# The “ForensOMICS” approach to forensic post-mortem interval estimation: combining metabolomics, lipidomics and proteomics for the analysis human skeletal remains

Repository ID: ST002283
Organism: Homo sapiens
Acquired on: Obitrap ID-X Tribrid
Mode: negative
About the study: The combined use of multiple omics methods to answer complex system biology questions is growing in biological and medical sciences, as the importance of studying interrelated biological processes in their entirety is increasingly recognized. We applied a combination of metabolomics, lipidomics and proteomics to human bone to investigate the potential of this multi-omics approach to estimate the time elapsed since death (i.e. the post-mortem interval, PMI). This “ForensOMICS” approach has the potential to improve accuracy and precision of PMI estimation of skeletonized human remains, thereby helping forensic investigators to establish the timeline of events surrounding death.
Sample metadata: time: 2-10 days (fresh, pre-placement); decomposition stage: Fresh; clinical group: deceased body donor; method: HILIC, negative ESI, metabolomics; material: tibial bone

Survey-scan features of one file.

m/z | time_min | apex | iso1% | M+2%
625.393 | 2.08 | 3.6e4 | - | -
480.277 | 2.09 | 1.1e5 | 35 | -
509.286 | 2.09 | 8.5e4 | 28 | -
364.221 | 2.09 | 3.8e4 | - | -
390.890 | 2.09 | 3.8e4 | - | -
482.292 | 2.10 | 1.3e5 | - | -
642.004 | 2.10 | 9.9e4 | - | -
579.008 | 2.10 | 3.6e4 | - | -
553.372 | 2.11 | 1.4e5 | - | -
741.586 | 2.11 | 9.2e4 | 54 | -
595.492 | 2.11 | 8.7e4 | - | -
737.482 | 2.11 | 8.5e4 | - | -
594.363 | 2.11 | 7.2e4 | - | -
1066.994 | 2.11 | 5.1e4 | - | -
613.110 | 2.11 | 4.4e4 | - | -
627.500 | 2.12 | 2.1e5 | 40 | -
743.601 | 2.12 | 1.2e5 | 53 | 17
596.379 | 2.12 | 1.1e5 | - | -
701.554 | 2.12 | 8.0e4 | 46 | -
407.255 | 2.12 | 7.9e4 | - | -
699.539 | 2.12 | 6.9e4 | 60 | -
757.471 | 2.12 | 5.6e4 | - | -
569.191 | 2.12 | 4.2e4 | - | -
552.316 | 2.12 | 3.9e4 | - | -
667.513 | 2.12 | 3.8e4 | - | -
569.367 | 2.14 | 7.7e4 | - | -
559.383 | 2.14 | 7.4e4 | - | -
467.300 | 2.14 | 5.1e4 | - | -
405.240 | 2.14 | 3.7e4 | - | -
554.375 | 2.15 | 6.1e4 | - | -
543.352 | 2.15 | 4.9e4 | - | -
369.263 | 2.15 | 4.6e4 | - | -
391.224 | 2.15 | 4.4e4 | - | -
665.006 | 2.16 | 1.9e5 | 24 | -
662.991 | 2.16 | 8.7e4 | - | -
616.985 | 2.17 | 1.3e5 | 26 | -
415.316 | 2.17 | 9.8e4 | 32 | -
588.329 | 2.17 | 8.4e4 | - | -
374.044 | 2.17 | 6.8e4 | - | -
738.484 | 2.17 | 6.0e4 | - | -
527.357 | 2.17 | 5.7e4 | 45 | -
595.383 | 2.17 | 4.7e4 | - | -
512.297 | 2.17 | 3.9e4 | - | -
537.113 | 2.17 | 3.6e4 | - | -
579.388 | 2.18 | 1.9e5 | 33 | -
538.313 | 2.18 | 1.4e5 | 41 | -
723.466 | 2.18 | 1.2e5 | - | -
571.383 | 2.18 | 1.2e5 | 35 | 25
459.292 | 2.18 | 1.1e5 | 29 | -
740.461 | 2.18 | 5.8e4 | - | -
483.295 | 2.18 | 5.8e4 | - | -
529.372 | 2.19 | 1.8e5 | - | -
659.115 | 2.19 | 1.4e5 | 49 | 35
585.399 | 2.19 | 8.9e4 | 45 | -
613.393 | 2.19 | 5.8e4 | 48 | -
685.451 | 2.19 | 5.3e4 | - | -
767.491 | 2.19 | 5.1e4 | 54 | -
583.383 | 2.19 | 5.0e4 | - | -
515.357 | 2.19 | 4.8e4 | - | -
421.046 | 2.19 | 4.8e4 | - | -
449.324 | 2.19 | 3.9e4 | - | -
375.041 | 2.19 | 3.8e4 | - | -
651.472 | 2.19 | 3.8e4 | - | -
583.117 | 2.20 | 8.7e4 | 46 | -
797.501 | 2.20 | 4.9e4 | - | -
500.277 | 2.20 | 4.7e4 | - | -
759.487 | 2.20 | 4.1e4 | 71 | -
541.373 | 2.22 | 2.3e5 | 37 | -
743.491 | 2.22 | 1.1e5 | - | -
465.320 | 2.22 | 1.1e5 | 32 | -
447.310 | 2.22 | 9.2e4 | 34 | -
395.242 | 2.22 | 7.0e4 | - | -
599.413 | 2.22 | 5.4e4 | - | -
639.409 | 2.22 | 4.6e4 | - | -
597.399 | 2.23 | 1.4e5 | 31 | -
751.497 | 2.23 | 1.2e5 | 47 | -
745.506 | 2.23 | 1.0e5 | 74 | -
693.456 | 2.23 | 8.9e4 | 49 | -
627.409 | 2.23 | 6.4e4 | 51 | -
375.165 | 2.23 | 5.3e4 | - | -
747.467 | 2.23 | 5.1e4 | - | -
666.982 | 2.23 | 4.6e4 | - | -
755.492 | 2.23 | 4.3e4 | - | -
841.473 | 2.23 | 4.2e4 | - | -
769.507 | 2.23 | 4.1e4 | - | -
412.121 | 2.23 | 4.1e4 | - | -
692.537 | 2.23 | 3.8e4 | - | -
624.991 | 2.23 | 3.7e4 | - | -
717.420 | 2.23 | 3.6e4 | - | -
715.003 | 2.24 | 1.6e5 | 23 | -
394.294 | 2.24 | 1.4e5 | 20 | -
559.344 | 2.24 | 8.4e4 | 47 | -
476.276 | 2.24 | 4.8e4 | - | -
671.526 | 2.24 | 4.5e4 | 49 | -
755.528 | 2.24 | 3.7e4 | - | -
429.284 | 2.25 | 1.3e5 | 23 | -
407.241 | 2.25 | 9.0e4 | - | -
402.299 | 2.25 | 5.4e4 | - | -
735.467 | 2.25 | 4.4e4 | - | -
763.497 | 2.25 | 3.9e4 | - | -
